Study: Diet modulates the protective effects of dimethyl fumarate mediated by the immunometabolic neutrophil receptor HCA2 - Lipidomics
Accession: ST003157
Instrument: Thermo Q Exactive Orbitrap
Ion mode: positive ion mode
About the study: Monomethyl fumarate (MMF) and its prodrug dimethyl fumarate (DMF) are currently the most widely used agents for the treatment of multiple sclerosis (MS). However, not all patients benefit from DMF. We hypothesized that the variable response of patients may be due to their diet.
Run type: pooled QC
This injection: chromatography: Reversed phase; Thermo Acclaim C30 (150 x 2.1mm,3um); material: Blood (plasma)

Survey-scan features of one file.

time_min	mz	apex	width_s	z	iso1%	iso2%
19.64	775.680	1.1e6	13	-	-	-
19.64	861.694	8.8e5	22	-	-	-
19.64	1073.898	8.2e5	19	-	-	-
19.64	862.697	8.2e5	19	-	-	-
19.64	1904.484	7.8e5	27	-	-	-
19.64	911.710	7.8e5	32	1	92	-
19.64	834.729	7.0e5	11	-	-	-
19.64	1848.509	6.8e5	11	-	-	-
19.69	1726.410	8.8e6	13	1	119	-
19.69	941.698	6.9e6	13	1	59	-
19.69	1829.462	6.1e6	22	-	-	-
19.69	991.714	4.0e6	13	1	69	68
19.69	863.690	3.6e6	11	1	57	-
19.69	1776.424	3.5e6	13	1	134	-
19.69	962.792	3.4e6	13	1	69	-
19.69	958.785	2.9e6	27	1	72	-
19.69	1823.504	2.6e6	19	1	147	-
19.69	1129.686	1.2e6	24	-	-	-
19.69	1500.410	1.2e6	11	1	95	-
19.69	1043.726	1.2e6	11	-	-	-
19.69	1046.813	9.5e5	16	-	-	-
19.69	862.746	7.6e5	35	-	-	-
19.73	1651.382	7.1e6	16	1	67	-
19.73	1676.393	7.1e6	19	1	102	63
19.73	1752.426	6.5e6	13	1	145	-
19.73	1803.447	5.8e6	13	-	-	-
19.73	1001.753	5.5e6	43	1	69	-
19.73	1747.471	3.0e6	14	1	114	-
19.73	1671.438	2.8e6	16	1	101	69
19.73	1012.808	2.2e6	13	-	-	-
19.73	1797.486	1.7e6	19	1	162	-
19.73	545.456	1.4e6	24	1	47	-
19.73	866.671	1.3e6	11	-	-	-
19.73	918.806	9.1e5	35	-	-	-
19.73	965.798	5.8e5	30	-	-	-
19.78	827.713	7.0e6	11	1	60	19
19.78	891.682	4.3e6	8	1	68	-
19.78	1697.455	3.1e6	27	1	75	46
19.78	621.487	1.8e6	17	-	-	-
19.78	892.794	1.0e6	35	-	-	-
19.83	1728.425	9.8e6	24	1	111	-
19.83	1723.471	4.5e6	27	1	133	-
19.87	882.754	1.1e7	16	1	42	-
19.87	904.737	1.1e7	14	-	-	-
19.87	917.698	1.1e7	14	1	66	-
19.87	1749.488	8.3e6	16	1	114	-
19.87	938.792	8.0e6	11	1	61	27
19.87	969.714	6.0e6	14	1	64	-
19.87	937.794	4.7e6	14	-	-	-
19.87	571.471	2.5e6	14	1	53	-
19.87	1105.685	2.4e6	11	-	-	-
19.87	897.892	2.3e6	11	-	-	-
19.87	785.661	2.0e6	14	1	64	-
19.87	914.778	1.8e6	19	1	77	-
19.87	913.724	1.4e6	25	-	-	-
19.87	1664.398	1.3e6	11	1	111	59
19.87	986.702	1.1e6	22	-	-	-
19.87	1241.665	6.5e5	16	-	-	-
19.92	908.769	1.1e7	30	1	62	-
19.92	780.708	1.1e7	14	1	57	18
19.92	754.691	7.3e6	14	1	54	22
19.92	649.519	3.4e6	27	1	53	-
19.92	888.766	2.1e6	14	1	38	-
19.92	1027.774	1.6e6	16	1	101	-
19.92	759.647	1.6e6	17	1	32	-
19.92	682.612	1.6e6	11	-	-	-
19.92	1639.387	1.4e6	19	-	-	-
19.92	537.488	1.3e6	14	-	-	-
19.92	509.456	1.2e6	16	-	-	-
19.92	984.798	1.1e6	19	-	-	-
19.92	967.808	1.0e6	14	-	-	-
19.92	563.503	8.3e5	14	-	-	-
19.92	617.513	5.5e5	19	-	-	-
19.97	853.728	1.1e7	25	1	71	-
19.97	1799.507	1.1e7	14	1	136	-
19.97	1825.520	1.1e7	11	1	117	73
19.97	647.503	8.7e6	19	1	51	-
19.97	806.723	7.4e6	19	1	61	-
19.97	1880.491	6.6e6	13	1	113	86
19.97	1849.522	4.6e6	16	1	122	-
19.97	1875.535	4.1e6	14	1	141	99
19.97	1773.489	3.7e6	25	1	144	-
19.97	987.812	2.6e6	14	-	-	-
19.97	1019.730	2.5e6	13	1	85	-
19.97	1902.554	1.2e6	11	-	-	-
19.97	1906.503	1.2e6	19	1	100	92
19.97	1690.411	6.5e5	22	1	151	-
19.97	991.809	5.4e5	22	-	-	-
20.01	832.738	1.1e7	22	1	55	-
20.01	1854.469	7.2e6	11	1	123	-
20.01	967.715	5.7e6	13	1	66	-
20.01	988.807	3.6e6	13	1	52	-
20.01	1155.702	9.4e5	11	-	-	-
20.01	1079.673	7.1e5	22	-	-	-
20.01	1766.442	6.8e5	13	-	-	-
20.05	811.677	1.4e6	16	-	-	-
20.05	1767.451	1.2e6	13	1	130	-
20.10	1003.771	1.0e7	11	1	78	-
20.10	863.710	8.6e6	11	1	70	-
20.10	889.726	7.2e6	11	-	-	-
20.10	561.487	2.6e6	13	1	33	-
20.10	1716.427	1.4e6	11	-	-	-
20.10	587.503	1.4e6	16	1	46	-
20.10	838.697	1.1e6	11	-	-	-
20.10	1718.434	9.6e5	11	-	-	-
20.10	1048.826	9.3e5	30	-	-	-
20.10	914.729	8.9e5	16	-	-	-
20.15	1828.541	1.2e7	11	-	-	-
20.15	935.788	9.8e6	16	-	-	-
20.15	964.810	3.8e6	19	1	68	35
20.15	1075.916	3.1e6	22	-	-	-
20.15	1883.508	3.0e6	19	1	70	-
20.15	1878.552	2.6e6	16	1	54	-
20.15	1131.703	1.7e6	8	-	-	-
20.15	893.683	1.4e6	8	-	-	-
20.19	1801.521	1.1e7	14	1	119	-
20.19	1653.398	1.1e7	11	-	-	-
20.19	934.785	1.0e7	19	-	-	-
20.19	1647.446	7.0e6	11	1	127	-
20.19	943.712	4.6e6	14	1	75	-
20.19	995.732	3.4e6	19	-	-	-
20.19	897.700	3.2e6	11	-	-	-
20.19	803.711	3.0e6	11	-	-	-
20.19	1049.897	2.5e6	27	1	68	-
20.24	467.409	9.1e6	11	-	-	-
20.24	1600.440	6.4e6	11	-	-	-
20.24	960.801	5.7e6	14	1	59	-
20.24	809.734	1.1e6	11	-	-	-
20.28	1751.507	1.2e7	14	1	109	-
20.28	829.728	8.3e6	14	1	69	-
20.28	663.453	9.5e5	84	-	-	-
20.37	1829.555	9.2e6	14	1	123	-
20.37	1757.547	8.5e6	8	-	-	-
20.37	940.807	6.7e6	25	-	-	-
20.37	914.794	5.9e6	16	-	-	-
20.37	971.730	4.5e6	22	-	-	-
20.37	837.733	4.0e6	11	-	-	-
20.37	916.799	2.6e6	22	-	-	-
20.37	942.812	1.6e6	14	-	-	-
20.42	1808.485	1.2e7	27	1	141	-
20.42	649.519	1.1e7	11	1	37	-
20.42	1834.506	7.4e6	16	1	104	-
20.42	893.701	5.9e6	16	1	53	-
20.42	945.715	3.7e6	16	1	72	-
20.42	1854.554	2.5e6	25	1	143	-
20.46	535.472	1.8e6	11	-	-	-
20.46	969.730	1.3e6	16	-	-	-
20.51	936.801	1.2e7	22	1	74	-
20.51	782.724	8.9e6	14	1	50	15
20.51	979.771	7.9e6	33	1	55	-
20.51	563.504	6.4e6	11	1	36	-
20.51	561.488	5.5e6	11	-	-	-
20.51	1720.462	5.1e6	11	1	102	79
20.51	1860.520	2.9e6	11	1	136	-
20.51	1694.447	2.7e6	11	1	109	-
20.51	915.743	1.5e6	14	-	-	-
20.55	1831.563	1.1e7	19	1	117	81
20.55	908.778	1.0e7	19	-	-	-
20.55	891.742	9.0e6	11	1	59	-
20.55	839.711	6.5e6	14	1	54	-
20.55	1857.581	5.1e6	11	-	-	-
20.55	1767.537	3.6e6	14	1	136	90
20.55	966.820	3.5e6	11	-	-	-
20.55	1798.501	3.0e6	11	-	-	-
20.60	928.813	1.2e7	14	-	-	-
20.60	1026.849	1.0e7	14	1	78	-
20.60	1077.930	9.9e6	17	1	66	23
20.60	1716.509	8.6e6	14	1	104	-
20.60	981.786	6.2e6	11	-	-	-
20.60	1051.914	6.1e6	25	1	72	-
20.60	651.534	5.8e6	22	1	52	-
20.60	1743.530	5.2e6	14	-	-	-
20.60	962.816	4.5e6	27	1	86	-
20.60	589.519	4.1e6	17	1	38	-
20.65	1704.510	8.1e6	14	-	-	-
20.65	833.749	7.0e6	8	-	-	-
20.65	1741.520	6.7e6	17	-	-	-
20.65	890.797	3.7e6	11	-	-	-
20.70	521.457	7.1e6	14	-	-	-
20.70	802.699	4.4e6	16	-	-	-
20.70	606.549	3.9e6	14	-	-	-
20.70	339.289	1.3e6	19	-	-	-
20.74	801.692	5.0e6	16	-	-	-
20.74	495.441	4.1e6	13	-	-	-
20.74	933.789	3.8e6	19	-	-	-
20.79	916.812	7.9e6	13	-	-	-
20.79	1834.591	4.9e6	19	1	118	-
20.79	895.718	4.2e6	16	-	-	-
20.79	947.727	3.9e6	13	-	-	-
20.79	839.748	2.6e6	19	-	-	-
20.83	1002.846	1.2e7	33	1	61	29
20.83	942.825	4.4e6	13	-	-	-
20.83	921.731	4.0e6	16	-	-	-
20.83	1029.867	3.0e6	22	-	-	-
20.83	1028.860	2.3e6	30	-	-	-
20.87	1814.536	1.1e7	16	1	129	82
20.87	938.817	1.1e7	25	1	60	-
20.87	1720.540	7.4e6	16	-	-	-
20.87	1745.553	6.6e6	16	-	-	-
20.87	1747.564	5.2e6	8	-	-	-
20.87	1840.548	5.0e6	16	1	122	-
20.87	1771.570	4.9e6	16	-	-	-
20.87	1752.516	4.5e6	11	-	-	-
20.87	973.742	2.9e6	22	1	80	-
20.92	589.519	1.2e7	11	-	-	-
20.92	653.551	6.8e6	11	-	-	-
20.92	591.535	4.8e6	11	-	-	-
20.92	537.488	4.2e6	14	-	-	-
20.92	964.834	3.4e6	11	1	72	-
20.97	1004.864	8.1e6	16	1	74	-
20.97	919.772	6.5e6	16	-	-	-
20.97	702.619	6.1e6	11	-	-	-
20.97	984.809	5.3e6	11	-	-	-
20.97	1065.934	3.5e6	19	-	-	-
20.97	565.520	3.3e6	13	-	-	-
21.01	1601.410	6.8e6	10	-	-	-
21.01	1604.356	5.9e6	11	1	145	-
21.01	858.792	2.9e6	10	-	-	-
21.05	918.832	9.6e6	24	-	-	-
21.05	903.746	7.1e6	13	-	-	-
21.05	1552.324	5.0e6	10	1	105	-
21.05	923.745	1.7e6	16	-	-	-
21.09	902.911	9.8e6	10	1	75	-
21.09	1744.541	8.6e6	13	-	-	-
21.14	728.635	9.2e6	8	-	-	-
21.14	1524.374	8.2e6	11	-	-	-
21.14	1530.332	6.7e6	11	-	-	-
21.14	1079.947	4.9e6	30	1	100	-
21.14	944.844	2.2e6	19	-	-	-
21.18	1549.385	1.1e7	16	1	123	-
21.18	1554.340	6.5e6	13	1	81	-
21.18	1259.138	5.2e6	11	-	-	-
21.18	960.804	3.6e6	24	-	-	-
21.18	1053.932	2.0e6	25	-	-	-
21.23	1346.178	1.1e7	11	1	81	52
21.23	369.327	8.9e6	30	-	-	-
21.23	257.226	6.3e6	19	-	-	-
21.23	273.257	6.2e6	11	-	-	-
21.23	340.797	5.7e6	8	-	-	-
21.23	1364.348	5.4e6	11	-	-	-
21.23	341.047	5.4e6	8	-	-	-
21.23	591.536	4.9e6	16	1	48	-
21.23	285.258	3.1e6	11	-	-	-
21.23	617.550	2.6e6	30	-	-	-
21.23	261.257	2.2e6	11	-	-	-
21.23	271.242	1.7e6	25	-	-	-
21.28	838.787	1.2e7	14	1	52	17
21.28	2040.737	1.1e7	11	1	157	-
21.28	981.869	7.8e6	19	-	-	-
21.28	895.773	7.6e6	14	1	58	-
21.28	299.273	3.0e6	11	-	-	-
21.28	921.791	3.0e6	11	1	79	-
21.28	2715.336	2.8e6	11	1	59	-
21.32	942.850	1.2e7	14	1	68	-
21.32	537.524	1.2e7	17	1	35	-
21.32	834.792	8.8e6	11	1	56	-
21.32	808.776	6.4e6	11	1	63	-
21.32	1326.195	4.7e6	16	-	-	-
21.32	1006.883	3.6e6	17	1	61	-
21.32	968.867	2.8e6	19	1	86	-
21.37	886.823	1.1e7	8	-	-	-
21.37	1556.356	1.1e7	14	1	101	-
21.37	1577.421	1.0e7	14	-	-	-
21.37	1551.398	9.8e6	17	-	-	-
21.37	589.555	6.3e6	11	-	-	-
21.37	565.556	6.2e6	11	-	-	-
21.37	879.748	2.5e6	16	-	-	-
21.41	961.820	6.8e6	11	-	-	-
21.41	678.620	5.8e6	16	-	-	-
21.41	305.247	5.6e6	11	-	-	-
21.41	912.837	1.8e6	17	-	-	-
21.46	1943.724	1.2e7	14	1	83	-
21.46	1275.170	3.1e6	14	-	-	-
21.46	1987.783	1.9e6	19	1	180	-
21.51	287.273	1.1e7	14	1	28	-
21.51	1859.723	1.0e7	11	1	127	84
21.51	1316.044	9.1e6	8	-	-	-
21.51	2613.378	8.7e6	8	-	-	-
21.51	257.226	7.2e6	14	1	24	-
21.51	259.242	6.2e6	14	-	-	-
21.51	313.289	6.0e6	14	-	-	-
21.51	1916.712	5.9e6	17	1	139	93
21.51	273.257	5.8e6	14	-	-	-
21.51	2560.345	3.6e6	11	-	-	-
21.51	327.304	2.5e6	25	-	-	-
21.51	301.289	1.8e6	19	-	-	-
21.51	1268.192	1.6e6	19	-	-	-
21.55	893.837	6.9e6	14	-	-	-
21.55	614.587	4.5e6	11	-	-	-
21.55	367.336	1.2e6	19	-	-	-
21.60	1995.760	1.2e7	11	1	60	40
21.60	944.863	1.1e7	14	1	63	-
21.60	1043.953	1.0e7	11	1	81	38
21.60	591.571	9.7e6	14	1	42	-
21.60	866.817	6.8e6	14	1	77	-
21.60	563.540	5.7e6	11	-	-	-
21.60	723.605	5.6e6	14	1	45	-
21.60	1994.749	5.6e6	17	-	-	-
21.60	2015.816	3.5e6	11	1	153	98
21.60	2618.333	2.8e6	11	-	-	-
21.60	2620.336	1.8e6	14	-	-	-
21.60	856.812	1.7e6	14	-	-	-
21.60	2593.316	1.5e6	11	-	-	-
21.60	663.455	1.1e6	69	-	-	-
21.64	685.589	1.1e7	11	1	53	-
21.64	537.524	1.0e7	11	-	-	-
21.64	970.880	8.8e6	11	1	66	-
21.64	589.555	8.7e6	11	-	-	-
21.64	1372.189	7.6e6	11	1	90	-
21.64	867.778	7.3e6	11	1	60	-
21.64	1977.802	6.1e6	8	1	129	-
21.64	1951.786	6.0e6	11	1	134	98
21.64	633.580	5.6e6	28	-	-	-
21.64	1945.741	4.7e6	19	1	63	-
21.64	841.762	4.4e6	11	1	67	-
21.64	1980.818	4.2e6	11	-	-	-
21.64	893.794	3.6e6	11	1	75	-
21.64	1928.784	2.0e6	11	-	-	-
21.64	2022.779	1.8e6	11	-	-	-
21.64	495.441	1.7e6	11	-	-	-
21.69	963.836	1.2e7	14	1	58	-
21.69	914.854	1.1e7	11	1	73	-
21.69	1279.199	9.2e6	14	1	51	-
21.69	654.619	6.4e6	11	-	-	-
21.69	1336.184	6.1e6	11	-	-	-
21.69	1310.171	5.7e6	11	-	-	-
21.69	1297.161	3.2e6	22	-	-	-
21.69	1010.911	2.6e6	11	-	-	-
21.69	659.598	2.5e6	22	1	45	-
21.69	939.860	2.5e6	14	-	-	-
21.69	1008.895	2.4e6	28	1	73	-
21.69	1082.966	9.3e5	25	-	-	-
21.69	615.570	8.8e5	17	-	-	-
21.69	996.895	8.8e5	11	-	-	-
21.74	695.651	1.1e7	20	-	-	-
21.74	940.870	3.5e6	20	-	-	-
21.74	989.851	3.4e6	11	1	63	-
21.74	1129.012	1.9e6	14	-	-	-
21.74	635.597	1.7e6	36	-	-	-
21.74	966.886	1.3e6	22	-	-	-
21.78	920.864	9.0e6	14	1	64	-
21.78	858.828	3.2e6	9	-	-	-
21.78	1942.804	2.5e6	20	-	-	-
21.78	951.833	1.0e6	20	-	-	-
21.78	687.630	8.9e5	20	-	-	-
21.83	1346.250	1.2e7	20	1	51	38
21.83	946.880	8.2e6	17	1	69	-
21.83	972.896	7.2e6	17	1	72	-
21.83	674.671	7.1e6	11	-	-	-
21.83	651.608	6.2e6	20	1	48	10
21.83	894.850	4.3e6	14	1	47	-
21.83	1968.819	3.6e6	11	-	-	-
21.83	832.812	2.7e6	11	1	62	-
21.83	1025.989	2.4e6	11	-	-	-
21.83	967.891	1.3e6	22	-	-	-
21.88	864.838	1.2e7	11	1	63	-
21.88	287.273	5.8e6	11	-	-	-
21.88	737.696	4.7e6	14	1	62	-
21.88	259.242	3.4e6	17	-	-	-
21.88	313.289	3.4e6	14	-	-	-
21.88	869.794	3.2e6	17	-	-	-
21.88	273.257	2.9e6	20	-	-	-
21.88	1280.215	1.9e6	17	-	-	-
21.88	899.844	1.6e6	11	1	60	-
21.88	301.289	1.3e6	11	-	-	-
21.93	1306.222	1.2e7	28	-	-	-
21.93	1955.810	1.1e7	14	1	141	-
21.93	838.822	8.5e6	11	-	-	-
21.93	993.938	8.0e6	8	1	79	-
21.93	617.587	7.8e6	14	1	45	-
21.93	1299.255	7.2e6	14	-	-	-
21.93	369.327	5.0e6	17	-	-	-
21.93	895.810	4.5e6	17	1	58	-
21.93	942.885	4.4e6	20	1	65	-
21.93	746.682	3.7e6	11	1	46	-
21.93	2571.417	3.2e6	8	-	-	-
21.93	921.825	3.0e6	14	1	51	-
21.93	843.778	2.6e6	11	1	66	-
21.93	998.912	1.9e6	20	-	-	-
21.93	968.848	1.3e6	11	1	53	-
21.93	2581.404	1.2e6	11	-	-	-
21.97	383.367	1.2e7	14	-	-	-
21.97	647.574	7.2e6	11	1	41	9
21.97	1929.796	6.3e6	11	1	132	-
21.97	682.649	6.2e6	11	1	44	-
21.97	2574.367	3.9e6	11	1	101	-
21.97	939.830	2.8e6	29	1	80	-
21.97	1338.205	2.3e6	12	-	-	-
21.97	846.828	1.4e6	11	-	-	-
21.97	1916.794	1.3e6	20	-	-	-
21.97	1157.042	9.2e5	22	1	76	-
21.97	663.630	6.7e5	17	-	-	-
22.02	1905.806	5.7e6	12	-	-	-
22.02	1312.191	5.7e6	14	1	102	58
22.02	1936.769	5.2e6	12	1	143	-
22.02	965.852	4.9e6	14	1	53	-
22.02	1910.758	4.0e6	9	1	128	102
22.02	1926.768	3.7e6	12	-	-	-
22.02	991.868	3.5e6	12	-	-	-
22.02	1265.197	3.3e6	12	-	-	-
